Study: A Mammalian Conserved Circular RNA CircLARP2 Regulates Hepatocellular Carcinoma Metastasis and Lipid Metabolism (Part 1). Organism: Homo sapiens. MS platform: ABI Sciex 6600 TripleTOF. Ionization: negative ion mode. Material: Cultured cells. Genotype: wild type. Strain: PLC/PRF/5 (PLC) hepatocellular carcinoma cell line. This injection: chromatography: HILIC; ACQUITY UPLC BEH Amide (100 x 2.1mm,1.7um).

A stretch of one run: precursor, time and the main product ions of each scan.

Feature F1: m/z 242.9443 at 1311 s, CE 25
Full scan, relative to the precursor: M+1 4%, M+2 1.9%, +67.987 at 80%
146.961;2625
174.956;10000

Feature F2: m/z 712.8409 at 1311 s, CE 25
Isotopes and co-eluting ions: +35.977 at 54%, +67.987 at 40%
102.956;977
112.985;2854
167.820;698
174.956;2524
304.915;10000
316.747;725
321.117;751
372.904;1307
440.831;2288
508.816;955

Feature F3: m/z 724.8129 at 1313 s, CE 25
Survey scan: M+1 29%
112.985;10000
174.956;2891
215.767;3079
236.264;2195
277.226;2307
301.944;2355
304.914;3425
316.889;7437
384.876;8892
452.862;6040
625.415;2429

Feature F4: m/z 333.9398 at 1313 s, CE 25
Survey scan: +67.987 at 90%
129.975;10000
174.956;4556
197.902;1321
217.125;929
261.908;1070
265.890;7236
277.906;3096
305.899;2764

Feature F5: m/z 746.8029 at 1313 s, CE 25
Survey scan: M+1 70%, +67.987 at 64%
75.981;2720
85.122;3130
102.956;4229
112.985;10000
214.944;6680
234.809;3540
406.867;4231
609.236;3667

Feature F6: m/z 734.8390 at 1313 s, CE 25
112.985;10000
174.956;5825
236.987;2461
242.943;3518
301.945;5010
394.844;2820
446.849;2991
461.828;2368
462.895;3103

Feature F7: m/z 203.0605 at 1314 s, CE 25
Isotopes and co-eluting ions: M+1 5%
114.938;541
118.966;1071
146.961;221
156.999;739
158.997;426
161.013;10000
175.065;201
201.045;264
203.060;2969

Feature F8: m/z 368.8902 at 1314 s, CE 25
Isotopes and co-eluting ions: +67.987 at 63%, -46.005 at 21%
157.824;355
164.927;10000
174.956;4729
216.943;344
232.920;5630
272.853;429
300.846;2294
300.915;627
301.907;475

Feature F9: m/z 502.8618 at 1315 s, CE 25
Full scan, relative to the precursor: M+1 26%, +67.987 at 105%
174.956;6099
304.915;10000
304.955;1023
366.899;941
434.875;1571

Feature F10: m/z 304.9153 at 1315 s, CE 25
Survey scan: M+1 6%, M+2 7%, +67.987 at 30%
146.961;1771
174.956;10000
304.915;341

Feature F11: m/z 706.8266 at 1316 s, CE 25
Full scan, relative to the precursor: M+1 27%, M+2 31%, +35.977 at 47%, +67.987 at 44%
112.985;5474
174.936;1497
174.955;3008
237.808;1432
267.144;1486
304.915;10000
434.874;9990
507.711;2013
576.682;1438

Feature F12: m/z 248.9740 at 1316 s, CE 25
112.985;8975
152.917;363
180.912;9233
180.973;192
198.923;737
220.906;246
248.974;10000

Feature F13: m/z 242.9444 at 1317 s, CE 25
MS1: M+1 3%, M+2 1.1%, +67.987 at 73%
146.961;2603
174.956;10000

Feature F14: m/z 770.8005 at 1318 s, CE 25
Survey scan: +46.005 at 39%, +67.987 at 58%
97.014;2367
97.103;2266
102.956;3762
112.985;10000
174.956;2455
217.934;4202
304.915;5352
346.904;2515
430.871;3679
594.693;2576

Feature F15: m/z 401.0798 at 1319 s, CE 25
112.985;8101
194.062;1207
213.936;4443
247.948;1166
248.901;7339
248.964;2046
264.874;2166
264.938;3818
307.023;1638
313.099;4683
331.111;10000
333.004;2766
357.090;8271

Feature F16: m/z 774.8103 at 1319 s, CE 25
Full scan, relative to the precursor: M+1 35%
102.956;2377
112.985;6338
174.956;3650
304.915;10000
434.874;8555

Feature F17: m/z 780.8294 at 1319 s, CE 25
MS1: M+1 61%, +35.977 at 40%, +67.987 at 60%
112.985;5073
227.769;1515
304.915;10000
372.903;2976
440.829;2227
447.146;1488
508.824;2988

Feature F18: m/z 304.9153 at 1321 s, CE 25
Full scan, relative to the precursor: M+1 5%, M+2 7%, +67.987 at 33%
146.961;1644
174.956;10000
304.915;380

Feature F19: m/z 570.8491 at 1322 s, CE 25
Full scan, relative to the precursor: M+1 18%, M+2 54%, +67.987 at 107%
112.985;569
174.956;3669
198.048;451
304.915;10000
366.899;570
434.876;2551

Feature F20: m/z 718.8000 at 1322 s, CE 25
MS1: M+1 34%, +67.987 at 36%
112.985;10000
137.000;2225
174.956;8677
212.818;2301
216.820;3545
242.945;9985
304.916;2338
310.871;2910
310.933;4434
378.859;9253
378.914;3616
446.783;2734
446.846;8271
514.842;2678

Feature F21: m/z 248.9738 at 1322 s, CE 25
112.985;8364
152.918;339
180.912;10000
180.973;266
198.923;786
220.906;321
248.974;9136

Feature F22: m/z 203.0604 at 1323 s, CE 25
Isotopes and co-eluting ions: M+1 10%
114.938;458
118.966;842
146.961;237
156.999;538
158.997;400
161.013;10000
201.046;231
203.061;2686

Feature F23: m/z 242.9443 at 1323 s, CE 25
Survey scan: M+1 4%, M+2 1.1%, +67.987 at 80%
146.961;2656
174.956;10000

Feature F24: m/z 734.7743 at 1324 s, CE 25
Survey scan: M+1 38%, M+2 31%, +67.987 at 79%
75.067;2448
112.985;10000
117.106;2397
141.136;2212
174.956;4368
378.861;4929
408.697;2922
446.844;4397
462.821;3123

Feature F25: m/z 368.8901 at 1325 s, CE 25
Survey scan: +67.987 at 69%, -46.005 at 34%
88.090;470
145.041;479
164.927;10000
174.956;4358
183.194;476
195.242;482
232.920;5083
233.007;474
272.848;489
300.844;2286
300.910;644

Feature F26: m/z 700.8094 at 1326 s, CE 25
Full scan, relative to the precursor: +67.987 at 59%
94.079;1388
102.956;1442
112.985;3591
129.975;1511
174.956;3286
294.209;1445
301.902;3142
304.915;10000
356.098;1506
357.214;1354
387.001;1735
388.171;1451
434.875;2896
438.228;1431
450.300;1913
564.838;2520

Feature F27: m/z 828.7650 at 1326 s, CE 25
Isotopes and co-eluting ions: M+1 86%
112.985;10000
216.995;5688
267.214;4443
302.712;4407
394.167;4473
544.556;4756
588.062;5376
654.818;4624

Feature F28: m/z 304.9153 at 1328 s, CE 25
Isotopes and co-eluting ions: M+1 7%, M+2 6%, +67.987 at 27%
146.961;1669
174.956;10000
304.915;348

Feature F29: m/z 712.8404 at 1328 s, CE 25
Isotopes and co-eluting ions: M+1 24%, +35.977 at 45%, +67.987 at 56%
112.985;2484
174.956;2578
214.832;1917
291.720;881
304.916;10000
353.305;939
365.687;724
372.904;1956
382.007;669
440.828;2690
508.818;1853

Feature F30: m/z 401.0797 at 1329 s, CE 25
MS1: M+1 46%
112.985;6855
164.856;1792
174.956;1962
217.936;1902
248.901;8149
264.875;3923
264.939;4316
270.885;2791
307.024;2261
313.101;5845
331.112;10000
333.006;3157
357.089;8213

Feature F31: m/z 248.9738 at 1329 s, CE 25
112.985;8799
152.917;268
180.911;9878
198.923;817
220.907;302
248.974;10000

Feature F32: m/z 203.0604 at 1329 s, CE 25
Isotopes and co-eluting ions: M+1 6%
114.938;444
118.966;956
156.999;648
158.997;465
161.013;10000
175.065;235
203.060;2423

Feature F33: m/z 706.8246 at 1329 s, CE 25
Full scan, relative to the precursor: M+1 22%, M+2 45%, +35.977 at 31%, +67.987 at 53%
102.956;1570
112.985;2905
147.936;1132
174.957;2281
301.948;1732
304.915;9487
424.075;1153
434.813;1715
434.874;10000

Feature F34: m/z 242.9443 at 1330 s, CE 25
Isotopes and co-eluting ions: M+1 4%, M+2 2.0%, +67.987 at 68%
146.961;2559
174.956;10000

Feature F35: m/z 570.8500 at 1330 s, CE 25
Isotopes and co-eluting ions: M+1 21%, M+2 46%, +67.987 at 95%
90.925;374
112.986;410
117.032;410
174.956;3269
214.790;974
219.253;356
278.916;474
301.907;427
304.915;10000
366.897;899
434.874;3328
460.788;376
568.680;395

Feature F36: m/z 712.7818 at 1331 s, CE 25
83.965;646
112.985;2426
174.956;2349
179.152;656
255.801;847
278.916;984
304.915;10000
339.332;750
372.904;1656
440.832;2090
440.893;968
508.817;1847
576.806;1026

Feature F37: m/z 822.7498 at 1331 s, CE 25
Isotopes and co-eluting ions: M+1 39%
112.985;7793
124.004;2598
175.127;2649
214.097;10000
216.978;2413
281.738;2854
301.946;3931
390.017;3330
651.794;3286

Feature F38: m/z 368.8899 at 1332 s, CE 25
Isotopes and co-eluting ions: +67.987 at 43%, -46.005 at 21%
146.960;480
164.927;10000
174.956;4136
182.865;405
232.919;4729
289.750;443
300.846;1636
300.909;564

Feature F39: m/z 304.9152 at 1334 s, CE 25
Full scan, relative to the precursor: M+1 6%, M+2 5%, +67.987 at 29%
146.961;1570
174.956;10000
304.915;329

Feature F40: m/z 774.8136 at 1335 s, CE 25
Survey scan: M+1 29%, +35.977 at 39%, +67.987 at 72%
102.956;1741
111.843;1517
112.985;4399
174.955;3054
213.926;6406
301.947;2761
304.916;9355
355.069;1670
434.871;10000
547.408;1769

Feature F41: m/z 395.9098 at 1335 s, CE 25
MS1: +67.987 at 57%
124.276;947
138.617;1043
191.946;10000
217.628;1044
327.863;2126

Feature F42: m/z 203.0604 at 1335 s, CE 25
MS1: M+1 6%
114.938;506
118.966;1016
146.961;218
156.999;507
158.998;419
161.013;10000
175.065;255
201.045;220
203.060;2462

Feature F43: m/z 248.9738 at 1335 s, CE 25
112.985;8301
152.917;365
180.911;10000
180.974;283
198.922;704
220.906;287
248.974;9204

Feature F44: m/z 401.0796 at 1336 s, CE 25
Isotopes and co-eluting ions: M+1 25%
112.985;7642
174.956;2410
180.973;1577
248.901;6738
264.876;2300
264.937;6328
313.100;4463
331.109;10000
333.004;1770
357.090;6416
380.927;1241

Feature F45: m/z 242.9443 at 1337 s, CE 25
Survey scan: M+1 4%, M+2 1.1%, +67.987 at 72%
146.961;2649
174.956;10000

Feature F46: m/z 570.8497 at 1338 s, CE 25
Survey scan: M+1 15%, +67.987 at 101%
82.086;292
112.985;364
124.983;266
157.106;415
174.956;3447
304.915;10000
304.955;598
310.874;430
366.898;589
434.872;3098

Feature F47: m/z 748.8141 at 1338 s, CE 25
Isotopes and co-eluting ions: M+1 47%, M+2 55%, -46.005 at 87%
112.985;4678
125.103;1792
174.955;2100
213.785;3638
213.809;3579
220.847;1541
222.170;1515
273.095;1835
278.915;2174
315.206;1812
408.874;10000
476.859;5010
505.918;1835
737.862;1726

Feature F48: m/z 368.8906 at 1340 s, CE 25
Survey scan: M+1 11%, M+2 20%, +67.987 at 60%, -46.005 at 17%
164.927;10000
174.956;4302
232.919;3152
300.845;1907
300.910;513

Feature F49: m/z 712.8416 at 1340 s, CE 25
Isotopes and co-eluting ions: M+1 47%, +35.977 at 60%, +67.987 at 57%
112.985;2125
147.966;631
161.082;569
174.956;1526
214.101;2097
304.916;10000
372.902;1377
440.830;2448
440.892;1045
508.822;1985

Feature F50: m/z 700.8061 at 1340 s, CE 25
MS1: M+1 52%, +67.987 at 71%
96.874;1370
112.985;3135
174.955;3748
301.907;1466
304.916;10000
306.770;1344
358.399;1385
434.874;3594
564.835;1597
572.737;1414
640.449;1490

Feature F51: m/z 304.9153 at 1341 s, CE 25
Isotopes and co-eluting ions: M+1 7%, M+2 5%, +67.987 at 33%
146.961;1757
174.956;10000
304.915;352
